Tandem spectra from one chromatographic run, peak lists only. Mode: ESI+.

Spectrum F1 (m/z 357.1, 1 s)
mz,intensity
267.0,24
268.0,22
268.9,100
271.0,1
284.9,1
285.9,1
286.9,7
341.1,6

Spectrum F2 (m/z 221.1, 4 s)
mz,intensity
72.8,100
132.9,4
137.0,2
152.8,1
161.1,1
165.0,3
175.1,4
176.9,2
179.1,2
193.1,4
203.1,6
205.0,91
206.1,7
207.0,1
221.0,10

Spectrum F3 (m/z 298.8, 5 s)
mz,intensity
97.1,3
109.0,9
119.0,16
119.9,3
121.1,5
132.7,4
139.0,3
147.2,4
150.0,3
156.0,3
159.1,8
163.0,10
171.1,6
172.9,4
174.1,4
187.2,12
188.2,10
191.1,3
203.0,3
209.0,2
215.1,4
216.1,5
217.1,4
224.5,28
227.1,3
229.1,3
240.1,7
247.5,1
253.3,7
264.4,13
266.7,8
281.1,100
282.0,47
283.1,25
298.7,3

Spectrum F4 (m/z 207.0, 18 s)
mz,intensity
92.8,3
94.1,1
105.0,1
107.2,1
108.8,2
119.1,8
123.0,7
133.0,12
135.0,12
137.0,50
147.0,20
148.8,2
151.0,7
160.9,6
163.1,1
165.1,5
178.2,2
179.0,33
189.2,63
190.9,92
192.0,49
193.0,18
193.9,2
207.0,100

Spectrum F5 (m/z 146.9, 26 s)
mz,intensity
73.0,7
90.8,23
101.1,4
102.9,2
105.0,76
118.9,100
129.0,12
131.0,12
132.9,3
146.9,95

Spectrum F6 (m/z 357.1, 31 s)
mz,intensity
267.0,24
268.0,19
268.9,100
284.9,2
286.0,2
286.9,8
341.1,5

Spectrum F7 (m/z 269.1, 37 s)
mz,intensity
173.0,2
199.2,1
213.1,1
251.1,1
251.9,2
253.0,100
253.9,19
255.0,2
268.9,9

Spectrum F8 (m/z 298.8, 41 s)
mz,intensity
94.8,3
96.8,5
117.0,4
122.6,10
145.0,5
147.2,7
149.1,13
159.0,19
163.1,12
171.8,9
174.0,4
181.1,5
185.3,5
199.0,11
201.3,61
203.0,40
209.0,21
212.8,6
217.4,6
222.0,10
225.1,13
230.3,4
239.0,6
243.1,12
257.0,8
268.1,20
270.9,4
280.2,30
281.1,100
282.1,62
283.1,74
299.0,22

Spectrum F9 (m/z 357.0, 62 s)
mz,intensity
267.0,49
268.0,92
269.0,100
284.9,4
285.9,6
287.0,7
340.1,4
341.0,6

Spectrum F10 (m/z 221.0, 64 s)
mz,intensity
72.8,100
133.0,3
134.9,1
147.0,2
151.1,1
161.9,2
163.1,2
165.0,4
175.1,4
179.0,1
193.0,5
202.9,5
204.2,19
205.1,88
206.1,7
207.0,5
221.1,11

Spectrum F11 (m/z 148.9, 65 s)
mz,intensity
92.9,5
104.8,1
106.9,8
120.9,11
132.8,100
149.0,10

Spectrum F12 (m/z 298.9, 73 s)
mz,intensity
106.9,6
119.0,5
121.0,2
121.8,4
133.0,3
134.6,2
143.1,6
148.9,4
161.0,2
172.9,6
174.3,2
176.1,2
177.1,8
186.2,3
189.3,7
193.3,2
201.1,5
203.0,8
205.3,3
209.0,4
210.9,2
215.2,7
216.3,3
226.4,3
239.3,5
264.2,2
266.3,2
270.0,2
281.0,100
282.3,42
283.1,80
299.0,7

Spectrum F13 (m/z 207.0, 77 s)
mz,intensity
94.9,1
105.1,4
109.1,4
110.9,6
118.8,6
121.2,1
123.0,6
123.7,3
129.1,2
133.0,12
136.9,39
147.0,16
149.0,6
150.7,3
160.9,5
162.9,3
171.1,1
173.1,3
179.0,28
189.0,74
190.9,54
192.0,70
193.0,9
204.9,1
207.0,100

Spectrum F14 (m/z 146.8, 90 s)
mz,intensity
54.7,2
66.9,2
72.9,3
90.8,12
104.9,56
113.0,1
116.0,3
117.8,1
119.0,66
128.9,14
130.9,14
133.0,3
147.1,100

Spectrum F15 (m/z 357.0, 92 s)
mz,intensity
267.0,47
268.0,89
269.0,100
284.9,3
286.0,7
287.0,6
340.0,4
341.0,6

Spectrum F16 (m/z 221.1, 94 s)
mz,intensity
72.8,100
110.9,2
132.9,2
145.1,1
165.0,2
174.9,2
193.0,7
203.0,2
205.0,85
206.1,7
207.0,4
221.1,11

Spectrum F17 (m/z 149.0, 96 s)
mz,intensity
81.0,1
92.9,5
106.9,9
120.9,7
131.0,1
132.9,100
149.0,15

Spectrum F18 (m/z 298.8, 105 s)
mz,intensity
111.0,3
127.3,5
145.8,4
147.1,3
159.1,4
160.1,2
161.0,4
170.9,3
172.8,7
173.9,4
179.9,2
187.1,3
189.2,11
191.0,5
193.2,2
195.4,23
197.4,4
200.1,2
203.3,2
208.1,4
211.0,4
216.2,3
217.0,2
227.0,2
228.2,15
229.1,5
242.1,3
243.1,4
256.9,4
269.8,2
271.2,3
280.3,3
281.2,54
282.1,100
283.1,23
299.0,18

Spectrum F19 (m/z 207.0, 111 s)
mz,intensity
73.0,1
80.9,2
95.0,3
96.9,2
109.0,1
118.9,6
120.9,2
122.8,5
133.0,5
137.0,45
146.9,4
148.9,3
151.2,11
161.0,7
163.1,4
164.9,6
179.0,26
180.8,1
189.1,66
191.0,72
192.0,34
192.9,12
194.8,2
207.0,100

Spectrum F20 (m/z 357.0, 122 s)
mz,intensity
267.0,18
268.1,16
269.0,100
285.0,1
286.4,3
287.0,7
341.1,7
356.9,1

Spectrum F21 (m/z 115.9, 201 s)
mz,intensity
57.9,13
69.9,100
73.9,2
94.9,1
97.9,17
116.0,9

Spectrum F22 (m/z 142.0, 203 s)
mz,intensity
57.9,12
60.1,1
71.9,3
83.9,100
85.8,11
95.0,3
95.9,7
97.8,14
99.0,36
100.9,6
111.9,5
114.0,4
121.4,8
124.0,37
142.0,14

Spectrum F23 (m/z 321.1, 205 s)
mz,intensity
108.9,4
151.0,4
159.0,35
164.1,9
185.0,7
199.0,2
203.1,4
206.0,36
217.1,3
221.3,2
228.9,6
231.2,9
239.1,4
245.2,2
248.9,8
251.5,3
253.2,9
257.1,4
261.3,8
262.0,2
263.0,17
271.4,3
276.9,2
279.8,12
285.1,4
287.4,2
291.1,24
294.2,3
303.2,100
304.3,11
321.4,10

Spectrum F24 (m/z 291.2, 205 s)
mz,intensity
128.9,5
136.0,3
139.1,5
141.2,6
148.9,3
163.3,6
169.1,2
182.8,4
185.0,31
190.8,8
202.0,4
204.9,4
216.8,10
219.3,63
220.1,7
221.0,5
231.1,7
245.1,11
246.8,11
249.2,7
253.2,9
254.9,7
257.3,3
259.1,19
263.1,5
273.0,100
274.0,43
276.3,3
282.9,15
291.0,31

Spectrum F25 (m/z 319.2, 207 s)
mz,intensity
208.2,1
216.2,2
231.2,3
245.1,16
259.2,5
262.2,2
273.1,2
275.2,7
283.0,2
284.2,2
289.1,99
290.2,1
301.0,100
302.4,4

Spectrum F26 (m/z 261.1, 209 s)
mz,intensity
94.8,5
98.5,3
129.8,1
135.0,8
139.9,2
145.1,37
147.2,16
149.2,8
154.9,9
161.2,6
162.9,4
169.0,16
171.1,2
176.1,5
177.1,3
185.0,10
185.7,3
187.1,19
191.3,9
200.1,6
201.1,3
201.8,2
203.1,19
205.1,2
215.2,2
217.0,4
219.0,50
219.8,4
223.0,4
229.2,21
243.1,100
244.4,3
245.7,6
261.2,22

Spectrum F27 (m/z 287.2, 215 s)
mz,intensity
112.9,2
142.1,3
157.0,6
162.9,3
184.9,12
185.9,2
199.0,3
200.9,10
203.0,8
213.1,3
216.2,5
227.1,12
228.0,3
229.1,14
232.1,5
238.2,6
239.1,3
241.1,13
241.8,4
242.9,6
245.1,2
245.9,3
246.7,6
251.2,13
252.1,5
253.5,2
255.1,12
256.1,3
257.0,2
258.9,6
267.0,6
269.2,100
270.2,12
271.1,22
277.6,12
287.1,5

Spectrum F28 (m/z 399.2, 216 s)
mz,intensity
185.0,11
186.0,4
212.8,5
228.1,3
237.1,45
246.9,4
258.8,4
263.1,5
266.1,3
269.9,6
283.0,4
284.1,6
295.3,4
305.2,5
307.4,4
308.1,5
309.2,16
339.3,7
341.2,4
349.2,7
351.2,5
352.3,4
353.3,16
355.5,9
361.1,5
363.1,5
367.1,19
368.5,7
369.3,25
371.5,3
381.2,100
382.4,4
385.6,5
387.3,8
390.2,10
391.0,3

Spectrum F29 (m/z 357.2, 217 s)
mz,intensity
136.1,1
144.0,2
154.1,3
171.9,7
196.1,3
214.1,6
226.2,3
236.2,1
240.1,1
251.8,1
266.9,25
268.3,23
269.1,100
281.3,2
284.7,2
286.1,2
286.9,9
295.3,2
296.3,2
297.2,2
307.1,1
311.1,6
313.1,4
321.3,3
325.1,6
326.0,1
327.2,3
329.2,1
338.4,2
339.2,26
340.5,1
341.2,10
348.0,1

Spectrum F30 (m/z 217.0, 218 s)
mz,intensity
80.8,4
86.0,3
90.9,4
93.0,3
94.8,8
104.8,15
107.0,7
108.9,36
116.9,3
119.1,10
121.1,23
127.7,3
129.0,12
133.0,40
134.9,6
143.1,7
147.0,79
156.8,8
160.1,13
161.1,100
167.1,4
171.0,38
173.0,15
174.2,18
175.1,50
176.0,3
180.9,6
185.0,16
186.4,16
189.1,73
194.1,10
196.1,6
199.0,52
199.9,6
202.0,7
217.1,74

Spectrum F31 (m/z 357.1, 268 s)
mz,intensity
214.1,1
267.0,22
267.9,14
269.0,100
285.0,2
286.4,3
287.0,7
313.0,1
321.0,3
325.0,3
339.1,9
340.5,1
341.1,9

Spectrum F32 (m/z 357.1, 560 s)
mz,intensity
266.9,18
267.9,14
269.0,100
271.1,1
285.1,2
286.1,2
287.0,9
341.0,6

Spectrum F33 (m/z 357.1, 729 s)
mz,intensity
266.9,20
268.0,15
269.0,100
271.0,1
285.0,3
286.2,2
286.9,6
341.0,7

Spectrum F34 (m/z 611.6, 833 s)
mz,intensity
221.1,18
240.4,34
247.3,43
250.9,16
262.9,25
272.2,22
283.1,50
303.1,25
327.3,15
355.1,20
356.2,35
382.1,58
445.7,30
481.4,20
498.5,22
499.1,18
501.4,15
528.5,35
534.8,16
536.4,37
545.6,28
548.3,42
551.4,17
552.4,19
567.4,23
575.4,43
578.7,33
586.2,18
589.3,26
590.2,71
593.2,100
594.2,70
594.9,15
596.1,17
602.6,45
611.3,94

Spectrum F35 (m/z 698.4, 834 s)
mz,intensity
237.2,1
263.2,9
281.1,2
472.7,1
500.5,2
518.4,5
520.6,2
526.5,2
536.4,6
546.4,3
554.4,9
564.4,4
572.4,3
582.4,50
600.4,100
618.4,14
634.4,5
652.4,10
670.4,1
680.4,37

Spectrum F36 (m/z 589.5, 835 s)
mz,intensity
195.0,21
239.3,13
250.2,12
269.4,21
284.9,42
287.1,22
294.2,25
311.4,29
327.3,27
331.1,17
353.8,12
371.3,13
404.2,21
415.3,33
454.7,12
470.3,12
475.5,12
482.2,22
492.4,31
504.6,35
527.3,15
536.3,18
541.9,28
542.7,23
543.7,47
545.5,46
553.9,12
557.3,37
558.3,43
567.5,23
568.2,18
569.4,20
571.4,100
572.4,16
577.6,17
589.7,27

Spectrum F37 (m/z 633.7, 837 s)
mz,intensity
176.9,24
217.1,14
239.0,22
240.0,20
283.2,34
316.2,41
325.1,12
327.3,41
375.3,17
377.6,15
414.2,17
415.2,39
425.3,12
435.3,13
443.3,11
453.5,14
455.2,24
463.2,14
481.3,12
492.3,62
499.2,11
503.2,22
525.5,21
533.9,15
536.4,33
580.4,13
587.4,17
589.4,100
594.2,14
597.7,45
602.6,34
611.6,68
615.3,59
617.7,15
624.3,88
633.5,52

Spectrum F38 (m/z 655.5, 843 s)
mz,intensity
195.2,29
283.1,50
327.3,22
331.1,27
373.2,38
389.3,29
396.9,21
413.4,30
415.6,42
445.3,39
449.3,24
458.2,23
473.4,24
492.2,33
504.4,22
525.6,58
526.4,41
533.1,22
545.6,43
557.5,55
565.7,55
569.3,33
587.3,29
602.2,20
609.1,60
611.5,34
619.0,62
620.4,36
624.4,45
626.6,27
633.4,61
636.3,32
637.0,100
639.2,43
646.3,24
655.4,38

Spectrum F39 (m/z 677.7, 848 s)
mz,intensity
228.2,18
283.2,25
330.9,17
382.0,30
395.3,10
415.2,14
439.1,8
459.2,8
503.3,10
507.3,9
511.3,9
546.2,9
558.7,15
566.2,10
588.6,15
592.3,18
602.5,8
605.5,30
611.4,21
617.0,25
620.2,19
623.9,28
629.6,16
631.2,21
633.4,10
636.2,24
639.7,18
641.0,11
645.3,12
648.5,8
650.0,26
655.5,62
659.4,100
667.3,28
668.4,27
670.9,34

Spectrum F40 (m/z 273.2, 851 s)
mz,intensity
109.1,1
110.0,1
124.8,2
131.0,9
142.7,1
149.2,1
152.9,4
157.3,3
159.0,3
171.2,2
172.2,2
173.1,1
185.1,2
190.2,1
193.2,2
196.9,3
199.2,9
201.6,1
213.0,8
215.1,13
217.1,8
227.1,9
229.3,4
230.5,2
231.1,10
232.1,5
235.7,2
239.3,5
243.8,4
245.0,2
249.0,3
255.1,50
258.1,4
263.6,6
265.2,2
273.2,100

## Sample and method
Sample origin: Withania somnifera
Acquired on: LTQ
Preparation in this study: Botanical extracts fractionated by chromatography, selected by DPPH antioxidant assay; LC-MS/MS on an LTQ instrument.
Sample: method: LTQ LC-MS/MS; material: aerial parts
Project: Incorporating LC-MS/MS Analysis and the Dereplication of Natural Product Samples into an Upper-Division Undergraduate Laboratory Course
